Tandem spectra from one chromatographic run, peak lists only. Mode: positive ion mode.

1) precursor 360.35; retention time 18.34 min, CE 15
S [over 20%]: 360.35 | M [5 to 20%]: 67.83 / 194.29 / 204.98 / 266.47 / 268.30 / 269.29 / 269.30 / 347.91 | W [up to 5%]: 70.89

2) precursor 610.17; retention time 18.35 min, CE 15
S [over 20%]: 73.05 / 147.06 / 221.08 / 266.99 / 267.99 / 281.04 / 355.06 / 355.07 / 356.06 / 400.98

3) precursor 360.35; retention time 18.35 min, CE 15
S [over 20%]: 268.29 / 360.35 | M [5 to 20%]: 91.05 / 269.30 | W [up to 5%]: 88.07 / 122.09 / 220.97 / 268.65 / 360.31 / 360.38

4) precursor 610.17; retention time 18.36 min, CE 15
S [over 20%]: 221.08 / 266.99 / 281.05 / 355.06 / 356.06 / 357.06 | M [5 to 20%]: 147.06 / 268.99 / 282.04 / 326.96

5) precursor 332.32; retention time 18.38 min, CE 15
S [over 20%]: 91.05 / 240.26 / 332.32 | M [5 to 20%]: 181.68 | W [up to 5%]: 117.68 / 138.95 / 140.30 / 208.84 / 242.28 / 324.33

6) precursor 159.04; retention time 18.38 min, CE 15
S [over 20%]: 65.46 / 85.01 / 87.02 / 93.72 / 129.03

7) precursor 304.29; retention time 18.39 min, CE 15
S [over 20%]: 91.05 / 212.23 / 212.28 / 304.29 | M [5 to 20%]: 58.06 / 138.95 / 188.29 / 213.23 / 220.99 / 244.57

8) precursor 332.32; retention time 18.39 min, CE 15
S [over 20%]: 91.05 / 240.26 / 332.32 | M [5 to 20%]: 241.27 | W [up to 5%]: 92.06 / 138.95 / 156.96 / 190.98 / 194.97 / 262.06

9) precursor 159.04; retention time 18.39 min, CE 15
S [over 20%]: 65.94 / 87.02 / 117.06 / 159.05

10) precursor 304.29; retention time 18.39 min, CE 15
S [over 20%]: 91.05 / 212.23 / 212.24 / 304.29 | M [5 to 20%]: 58.07 / 91.06 / 92.06 / 184.99 / 194.97 / 212.37

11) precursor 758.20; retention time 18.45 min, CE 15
S [over 20%]: 147.06 / 221.08 / 281.04 / 341.01 / 758.20 | M [5 to 20%]: 207.03 / 282.04 / 283.04 / 356.06 / 429.08

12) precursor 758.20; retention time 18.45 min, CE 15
S [over 20%]: 147.06 / 207.03 / 221.08 / 281.05 / 282.04 / 341.01 / 355.06 / 415.03 / 758.21 | M [5 to 20%]: 429.08

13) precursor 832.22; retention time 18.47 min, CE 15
S [over 20%]: 147.06 / 207.03 / 221.08 / 266.99 / 281.05 / 355.06 / 356.06 | M [5 to 20%]: 341.01 / 342.01 / 429.08

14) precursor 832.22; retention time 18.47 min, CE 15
S [over 20%]: 147.06 / 221.08 / 281.04 / 341.01 / 355.06 | M [5 to 20%]: 266.99 / 282.04 / 356.06 / 415.03 / 429.08

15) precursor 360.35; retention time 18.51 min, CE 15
S [over 20%]: 91.05 / 268.29 / 360.35 | M [5 to 20%]: 187.66 / 241.76 / 285.01 / 286.83 / 292.75 / 300.20 / 352.66

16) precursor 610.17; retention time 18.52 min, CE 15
S [over 20%]: 221.08 / 266.99 / 281.04 / 355.06 / 356.06 | M [5 to 20%]: 267.00 / 357.06 / 358.06 / 400.97 / 400.98

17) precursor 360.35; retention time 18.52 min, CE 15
S [over 20%]: 268.29 / 360.35 | M [5 to 20%]: 91.05 / 268.30 / 269.30 | W [up to 5%]: 65.56 / 88.27 / 149.19 / 274.12 / 324.98

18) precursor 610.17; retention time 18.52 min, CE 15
S [over 20%]: 73.05 / 147.06 / 221.08 / 266.99 / 267.99 / 281.04 / 281.05 / 355.06 / 355.06 / 356.07

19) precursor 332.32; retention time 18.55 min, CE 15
S [over 20%]: 91.05 / 240.26 / 241.27 / 332.32 | W [up to 5%]: 64.84 / 92.06 / 122.03 / 131.39 / 138.95 / 322.41

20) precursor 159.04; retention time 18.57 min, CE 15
S [over 20%]: 73.03 / 86.41 / 86.99 / 105.00 / 117.00

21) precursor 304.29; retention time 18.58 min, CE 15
S [over 20%]: 91.05 / 172.83 / 212.23 / 213.23 / 304.29 / 304.30 | M [5 to 20%]: 125.62 / 138.95 / 219.01 / 288.28

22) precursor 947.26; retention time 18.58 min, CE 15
S [over 20%]: 87.04 / 213.07 / 258.27 / 339.29 / 549.08 / 604.52 / 709.41 / 715.04 / 744.11 / 804.42

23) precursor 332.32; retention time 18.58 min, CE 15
S [over 20%]: 91.05 / 240.26 / 332.32 | M [5 to 20%]: 241.27 | W [up to 5%]: 138.95 / 138.95 / 159.04 / 219.01 / 233.03 / 240.44

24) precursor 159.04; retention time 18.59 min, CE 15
S [over 20%]: 71.05 / 115.02 / 132.05 / 141.04

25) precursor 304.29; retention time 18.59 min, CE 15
S [over 20%]: 212.23 / 304.30 | M [5 to 20%]: 91.05 / 219.01 / 264.17 / 265.01 / 272.67 | W [up to 5%]: 156.15 / 156.96 / 252.94

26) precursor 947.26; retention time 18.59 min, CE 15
S [over 20%]: 177.06 / 468.52 / 552.09 / 602.20 / 928.08 / 947.27

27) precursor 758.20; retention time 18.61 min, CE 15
S [over 20%]: 147.06 / 221.08 / 281.04 / 341.01 / 758.20 | M [5 to 20%]: 207.03 / 282.04 / 355.06 / 415.02 / 429.07

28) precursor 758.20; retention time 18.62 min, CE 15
S [over 20%]: 147.06 / 281.04 / 282.04 / 341.01 / 415.03 / 758.21 | M [5 to 20%]: 221.08 / 266.99 / 355.06 / 503.10

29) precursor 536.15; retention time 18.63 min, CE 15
S [over 20%]: 147.06 / 207.03 / 265.01 / 281.05 / 283.04 / 326.96 / 390.22 / 415.02 / 415.03 / 423.83

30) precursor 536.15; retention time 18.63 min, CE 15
S [over 20%]: 147.06 / 265.01 / 281.04 / 282.05 / 283.04 / 326.96 | M [5 to 20%]: 221.08 / 335.59 / 415.02 / 518.71

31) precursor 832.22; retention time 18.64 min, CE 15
S [over 20%]: 221.08 / 266.99 / 281.05 / 341.01 / 355.06 / 356.06 / 357.06 / 832.22 | M [5 to 20%]: 282.05 / 356.06

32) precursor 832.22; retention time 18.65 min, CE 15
S [over 20%]: 147.06 / 221.08 / 281.05 / 355.06 / 357.06 / 832.22 | M [5 to 20%]: 207.03 / 341.01 / 356.06 / 832.21

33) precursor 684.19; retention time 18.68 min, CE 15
S [over 20%]: 207.03 / 221.08 / 267.00 / 341.01 / 355.06 / 429.08 / 431.08 / 684.19 | M [5 to 20%]: 147.06 / 430.08

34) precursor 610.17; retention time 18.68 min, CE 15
S [over 20%]: 221.08 / 266.99 / 267.00 / 281.04 / 355.06 / 356.06 / 400.98 | M [5 to 20%]: 267.99 / 282.05 / 610.17

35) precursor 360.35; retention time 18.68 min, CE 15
S [over 20%]: 268.29 / 269.30 / 360.35 / 360.35 | M [5 to 20%]: 68.65 / 91.05 / 92.05 / 170.16 / 243.78 / 301.22

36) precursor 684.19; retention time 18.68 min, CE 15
S [over 20%]: 207.03 / 221.08 / 266.99 / 341.01 / 342.01 / 343.01 / 355.06 / 429.08 / 430.08 / 684.19

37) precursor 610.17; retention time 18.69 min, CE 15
S [over 20%]: 147.06 / 221.08 / 266.99 / 281.05 / 355.06 / 356.06 | M [5 to 20%]: 73.05 / 267.99 / 400.98 / 610.17

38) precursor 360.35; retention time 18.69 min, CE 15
S [over 20%]: 268.29 / 360.35 | M [5 to 20%]: 91.05 | W [up to 5%]: 91.05 / 105.03 / 138.20 / 165.12 / 269.30 / 270.30 / 337.92

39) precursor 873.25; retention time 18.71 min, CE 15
S [over 20%]: 64.42 / 124.90 / 131.60 / 142.92 / 437.29 / 462.92 / 515.51 / 752.43 / 824.16 / 865.13

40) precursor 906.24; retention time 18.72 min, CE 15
S [over 20%]: 207.03 / 221.08 / 281.05 / 341.01 / 355.06 / 356.06 / 400.97 / 429.08 / 430.08 / 906.24

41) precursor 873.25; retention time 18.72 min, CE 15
S [over 20%]: 311.54 / 338.04 / 365.54 / 365.55 / 419.54 / 472.55 / 505.92 / 530.20 / 658.69 / 850.12

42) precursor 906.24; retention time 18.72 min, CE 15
S [over 20%]: 221.08 / 281.04 / 282.04 / 341.01 / 343.00 / 355.06 / 356.06 / 429.08 / 430.08 / 906.24

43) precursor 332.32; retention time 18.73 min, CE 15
S [over 20%]: 91.05 / 240.26 / 332.32 | M [5 to 20%]: 138.95 / 241.27 | W [up to 5%]: 58.07 / 70.35 / 92.06 / 241.57 / 283.73

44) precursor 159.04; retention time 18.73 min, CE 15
S [over 20%]: 82.45 / 98.56 / 125.36 / 155.86

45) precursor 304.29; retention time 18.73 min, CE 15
S [over 20%]: 213.23 / 304.29 | M [5 to 20%]: 91.05 / 130.63 / 171.70 / 212.24 / 212.26 / 219.01 / 266.99 / 304.39

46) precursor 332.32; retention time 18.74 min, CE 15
S [over 20%]: 240.26 / 332.32 | M [5 to 20%]: 91.05 / 241.27 | W [up to 5%]: 122.95 / 138.95 / 162.98 / 164.97 / 212.36 / 300.44

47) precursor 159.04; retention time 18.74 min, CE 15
S [over 20%]: 57.42 / 76.96 / 103.26 / 137.36

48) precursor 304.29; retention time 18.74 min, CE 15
S [over 20%]: 91.05 / 149.19 / 212.23 / 304.29 | M [5 to 20%]: 63.06 / 69.20 / 91.05 / 103.04 / 135.09 / 212.44

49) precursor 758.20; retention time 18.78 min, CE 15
S [over 20%]: 147.06 / 221.08 / 281.05 / 341.01 / 429.08 | M [5 to 20%]: 207.03 / 282.05 / 355.06 / 416.03 / 758.21

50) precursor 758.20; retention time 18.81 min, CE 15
S [over 20%]: 281.05 / 758.21 | M [5 to 20%]: 147.06 / 221.08 / 326.96 / 341.01 / 341.01 / 355.06 / 415.03 / 429.08

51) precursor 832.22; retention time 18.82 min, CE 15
S [over 20%]: 221.08 / 266.99 / 281.05 / 341.01 / 355.06 / 356.06 / 832.21 | M [5 to 20%]: 207.03 / 357.07 / 415.03

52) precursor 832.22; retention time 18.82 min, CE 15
S [over 20%]: 207.03 / 221.08 / 267.00 / 281.04 / 355.06 / 356.06 / 357.06 / 832.22 | M [5 to 20%]: 266.99 / 282.05

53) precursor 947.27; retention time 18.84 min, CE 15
S [over 20%]: 57.65 / 61.77 / 62.38 / 202.50 / 258.13 / 322.50 / 379.04 / 438.15 / 476.31 / 907.16

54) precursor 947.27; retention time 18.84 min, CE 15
S [over 20%]: 343.16 / 416.92 / 478.33 / 479.80 / 501.15 / 624.47 / 670.99 / 736.54 / 797.96 / 947.11

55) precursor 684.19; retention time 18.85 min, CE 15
S [over 20%]: 147.06 / 207.03 / 221.08 / 266.99 / 341.01 / 342.01 / 343.01 / 355.06 / 429.08 / 430.08

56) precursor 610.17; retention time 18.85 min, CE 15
S [over 20%]: 147.06 / 221.08 / 221.08 / 266.99 / 281.04 / 355.06 / 356.06 / 400.97 / 610.17 | M [5 to 20%]: 357.06

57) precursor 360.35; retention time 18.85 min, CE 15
S [over 20%]: 268.29 / 360.35 / 360.36 | M [5 to 20%]: 91.05 / 193.89 / 253.40 / 268.29 / 269.29 / 279.13 / 285.05

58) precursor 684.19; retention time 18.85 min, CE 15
S [over 20%]: 147.06 / 207.03 / 221.08 / 266.99 / 341.01 / 342.01 / 355.06 / 429.08 / 430.08 / 684.19

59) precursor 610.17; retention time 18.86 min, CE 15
S [over 20%]: 221.08 / 266.99 / 281.04 / 355.06 / 356.06 | M [5 to 20%]: 147.06 / 221.08 / 267.99 / 357.07 / 400.97

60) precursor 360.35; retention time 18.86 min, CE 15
S [over 20%]: 268.29 / 360.35 | M [5 to 20%]: 91.05 | W [up to 5%]: 64.20 / 64.62 / 87.52 / 91.27 / 98.10 / 117.96 / 360.71

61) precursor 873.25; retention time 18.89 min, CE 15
S [over 20%]: 92.53 / 309.54 / 339.04 / 364.92 / 392.04 / 436.88 / 448.03 / 462.83 / 767.56 / 832.23

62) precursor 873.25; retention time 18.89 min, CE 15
S [over 20%]: 150.94 / 275.64 / 377.62 / 392.06 / 413.67 / 444.04 / 471.55 / 473.54 / 544.84 / 849.01

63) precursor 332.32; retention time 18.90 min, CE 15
S [over 20%]: 91.05 / 240.26 / 332.32 | M [5 to 20%]: 241.27 | W [up to 5%]: 73.66 / 74.01 / 92.05 / 119.09 / 138.95 / 156.03

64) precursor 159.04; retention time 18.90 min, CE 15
S [over 20%]: 78.98 / 83.03 / 92.74 / 95.76 / 118.21 / 122.57 / 122.68 / 145.23 / 145.32

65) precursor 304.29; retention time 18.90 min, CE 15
S [over 20%]: 91.05 / 212.23 / 304.29 | M [5 to 20%]: 105.90 / 134.08 / 144.08 / 176.02 / 212.68 / 213.23 / 213.24

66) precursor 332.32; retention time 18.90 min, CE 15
S [over 20%]: 240.26 / 332.32 | M [5 to 20%]: 91.05 / 241.27 | W [up to 5%]: 92.06 / 166.94 / 221.81 / 261.06

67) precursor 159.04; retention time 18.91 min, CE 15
S [over 20%]: 85.01 / 86.99 / 112.03 / 115.02 / 117.00 / 119.00 / 159.06

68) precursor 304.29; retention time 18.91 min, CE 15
S [over 20%]: 91.05 / 212.23 / 304.29 | M [5 to 20%]: 52.64 / 58.06 / 90.39 / 91.77 / 136.30 / 156.96 / 242.02

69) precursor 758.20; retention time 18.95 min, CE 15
S [over 20%]: 73.05 / 281.04 / 282.05 / 283.04 / 341.01 / 342.01 / 355.06 / 415.03 / 758.20 | M [5 to 20%]: 429.08

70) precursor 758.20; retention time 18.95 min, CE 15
S [over 20%]: 221.08 / 281.04 / 282.05 / 341.01 / 758.20 | M [5 to 20%]: 207.03 / 355.06 / 415.03 / 429.08 / 503.10

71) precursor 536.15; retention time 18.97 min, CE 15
S [over 20%]: 147.06 / 281.04 / 282.05 | M [5 to 20%]: 87.40 / 124.51 / 211.15 / 265.01 / 291.81 / 326.96 / 329.56

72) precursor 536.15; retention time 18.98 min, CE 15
S [over 20%]: 147.06 / 281.04 / 282.04 | M [5 to 20%]: 207.03 / 240.57 / 248.98 / 257.49 / 283.05 / 341.02 / 503.10

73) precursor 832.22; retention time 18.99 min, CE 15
S [over 20%]: 147.06 / 221.08 / 266.99 / 281.04 / 282.04 / 341.01 / 355.06 / 356.06 / 357.06 / 832.22

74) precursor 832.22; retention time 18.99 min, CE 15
S [over 20%]: 147.06 / 221.08 / 266.99 / 281.04 / 282.05 / 341.01 / 355.06 / 356.06 / 832.23 | M [5 to 20%]: 207.03

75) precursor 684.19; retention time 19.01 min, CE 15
S [over 20%]: 207.03 / 221.08 / 266.99 / 281.04 / 341.01 / 342.01 / 355.06 / 429.08 / 430.08 / 431.08

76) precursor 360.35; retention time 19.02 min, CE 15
S [over 20%]: 91.05 / 268.29 / 360.35 | M [5 to 20%]: 69.05 / 167.21 / 268.30 / 269.30 / 285.55 | W [up to 5%]: 100.33 / 123.20

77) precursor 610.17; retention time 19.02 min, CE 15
S [over 20%]: 221.08 / 222.08 / 266.99 / 281.04 / 355.06 / 356.06 / 357.06 | M [5 to 20%]: 147.06 / 268.00 / 326.96

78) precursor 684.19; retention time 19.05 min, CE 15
S [over 20%]: 147.06 / 207.03 / 221.08 / 266.99 / 341.01 / 342.01 / 355.06 / 429.08 / 430.08 / 684.19

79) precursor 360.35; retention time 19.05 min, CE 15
S [over 20%]: 268.29 / 360.35 | M [5 to 20%]: 91.05 / 268.30 / 269.30 | W [up to 5%]: 86.09 / 159.23 / 202.09 / 252.42 / 279.13

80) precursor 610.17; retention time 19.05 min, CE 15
S [over 20%]: 221.08 / 266.99 / 281.05 / 355.06 / 356.06 / 357.06 / 400.98 | M [5 to 20%]: 147.06 / 282.04 / 356.07

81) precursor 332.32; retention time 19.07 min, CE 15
S [over 20%]: 91.05 / 240.26 / 241.27 / 332.32 | W [up to 5%]: 67.22 / 92.06 / 122.95 / 136.64 / 220.67 / 320.45

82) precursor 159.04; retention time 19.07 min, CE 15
S [over 20%]: 81.34 / 87.02 / 96.88 / 98.82 / 117.00 / 141.04 / 159.04 / 159.05

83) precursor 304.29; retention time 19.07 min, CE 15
S [over 20%]: 91.05 / 212.23 / 304.29 | M [5 to 20%]: 92.06 / 117.39 / 156.96 / 212.24 / 221.27 / 243.27 / 298.89

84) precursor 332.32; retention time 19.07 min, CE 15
S [over 20%]: 91.05 / 240.26 / 332.32 | W [up to 5%]: 91.09 / 92.06 / 164.96 / 219.01 / 241.26 / 241.27 / 261.05

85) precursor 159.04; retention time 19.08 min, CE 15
S [over 20%]: 117.00 / 117.03 / 143.03

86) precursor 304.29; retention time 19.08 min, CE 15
S [over 20%]: 58.07 / 91.05 / 212.23 / 213.24 / 304.29 / 304.29 | M [5 to 20%]: 57.29 / 95.82 / 125.07 / 169.05

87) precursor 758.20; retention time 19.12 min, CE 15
S [over 20%]: 281.04 / 282.04 / 341.01 | M [5 to 20%]: 147.06 / 207.03 / 342.01 / 355.06 / 415.03 / 503.10 / 758.21

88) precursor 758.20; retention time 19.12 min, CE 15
S [over 20%]: 147.06 / 221.08 / 281.04 / 341.01 / 758.20 | M [5 to 20%]: 207.03 / 283.04 / 355.06 / 429.08 / 503.09

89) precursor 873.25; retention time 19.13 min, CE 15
S [over 20%]: 60.43 / 135.67 / 286.97 / 338.04 / 341.04 / 350.94 / 446.05 / 800.54 / 818.30 / 818.48

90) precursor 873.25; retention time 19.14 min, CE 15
S [over 20%]: 286.04 / 297.17 / 297.87 / 339.04 / 340.04 / 400.93 / 446.04 / 452.85 / 601.50 / 852.40

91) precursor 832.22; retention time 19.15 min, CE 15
S [over 20%]: 221.08 / 266.99 / 281.05 / 282.05 / 341.01 / 355.06 / 356.06 / 832.22 | M [5 to 20%]: 207.03 / 357.06

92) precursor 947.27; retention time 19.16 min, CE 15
S [over 20%]: 325.11 / 418.78 / 431.56 / 460.24 / 466.61 / 612.04 / 725.68 / 854.70 / 870.99 / 936.83

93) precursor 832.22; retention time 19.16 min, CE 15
S [over 20%]: 221.08 / 266.99 / 281.05 / 341.01 / 355.06 | M [5 to 20%]: 73.05 / 147.06 / 267.99 / 326.96 / 832.21

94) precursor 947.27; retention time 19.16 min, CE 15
S [over 20%]: 249.07 / 624.52 / 671.40 / 671.43 / 699.82 / 705.43 / 757.59 / 839.13 / 932.94 / 947.27

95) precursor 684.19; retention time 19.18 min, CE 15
S [over 20%]: 207.03 / 221.08 / 266.99 / 281.04 / 341.01 / 342.01 / 355.06 / 429.08 / 430.08 / 684.19

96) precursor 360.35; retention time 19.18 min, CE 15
S [over 20%]: 268.30 / 360.36 | M [5 to 20%]: 91.05 / 135.76 / 269.29 / 286.49 / 348.80 | W [up to 5%]: 75.77 / 269.30 / 320.24

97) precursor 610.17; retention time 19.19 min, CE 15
S [over 20%]: 147.06 / 221.08 / 266.99 / 281.04 / 355.06 / 356.06 / 357.06 | M [5 to 20%]: 73.05 / 222.08 / 400.97

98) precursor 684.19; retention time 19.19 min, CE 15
S [over 20%]: 147.06 / 207.03 / 221.08 / 281.05 / 341.01 / 342.01 / 355.06 / 429.08 / 684.19 | M [5 to 20%]: 430.08

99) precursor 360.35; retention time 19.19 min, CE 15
S [over 20%]: 91.05 / 268.29 / 268.30 / 360.35 | M [5 to 20%]: 182.56 / 269.29 / 269.30 / 340.29 | W [up to 5%]: 196.65 / 232.10

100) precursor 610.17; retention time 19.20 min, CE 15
S [over 20%]: 221.08 / 266.99 / 281.04 / 355.06 / 356.06 | M [5 to 20%]: 267.99 / 282.05 / 283.04 / 357.06 / 610.18

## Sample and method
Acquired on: Waters SYNAPT G2-S
